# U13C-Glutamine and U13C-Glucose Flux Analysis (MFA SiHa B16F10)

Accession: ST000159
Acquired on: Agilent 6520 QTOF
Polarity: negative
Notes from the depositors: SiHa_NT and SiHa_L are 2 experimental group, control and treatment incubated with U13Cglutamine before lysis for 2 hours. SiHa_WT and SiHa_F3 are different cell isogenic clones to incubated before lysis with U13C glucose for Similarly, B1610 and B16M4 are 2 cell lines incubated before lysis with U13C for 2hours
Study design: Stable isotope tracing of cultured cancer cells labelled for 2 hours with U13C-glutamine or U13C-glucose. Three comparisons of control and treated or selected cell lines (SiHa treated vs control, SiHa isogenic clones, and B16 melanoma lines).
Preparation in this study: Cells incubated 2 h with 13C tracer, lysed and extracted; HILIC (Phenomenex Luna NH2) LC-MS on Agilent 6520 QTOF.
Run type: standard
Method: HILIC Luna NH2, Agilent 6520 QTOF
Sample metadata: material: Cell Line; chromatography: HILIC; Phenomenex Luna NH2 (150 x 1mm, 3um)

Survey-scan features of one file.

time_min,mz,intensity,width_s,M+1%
16.39,614.780,1.2e3,22,-
16.39,538.249,1.1e3,15,-
16.41,561.739,2.0e3,25,-
16.41,705.994,1.2e3,35,-
16.42,502.776,1.3e3,10,-
16.42,610.744,1.2e3,9,-
16.42,547.245,1.2e3,17,-
16.44,868.615,1.7e3,52,66
16.44,510.894,1.5e3,11,-
16.46,649.223,1.3e3,20,-
16.47,277.881,1.5e3,10,-
16.47,239.914,1.1e3,10,-
16.49,654.745,1.3e3,79,-
16.51,271.089,1.5e3,14,-
16.52,457.832,1.7e3,13,-
16.52,236.924,1.5e3,26,-
16.52,406.977,1.2e3,8,-
16.54,649.216,1.3e3,81,-
16.56,317.925,2.0e3,81,-
16.56,458.834,1.7e3,32,-
16.56,364.825,1.4e3,53,-
16.57,156.946,1.7e3,137,-
16.59,633.754,1.3e3,47,-
16.62,423.794,2.4e3,74,-
16.62,691.716,1.8e3,18,-
16.62,196.993,1.5e3,122,-
16.62,455.852,1.4e3,15,-
16.62,355.024,1.4e3,12,-
16.62,442.805,1.4e3,59,-
16.62,406.982,1.1e3,41,-
16.64,623.205,2.0e3,255,-
16.67,691.726,1.7e3,31,-
16.67,317.929,1.6e3,9,-
16.67,452.931,1.5e3,59,-
16.67,379.320,1.5e3,64,-
16.67,631.208,1.3e3,13,-
16.67,692.717,1.1e3,7,-
16.69,417.841,2.0e3,37,-
16.69,246.941,1.9e3,58,-
16.69,339.883,1.7e3,12,-
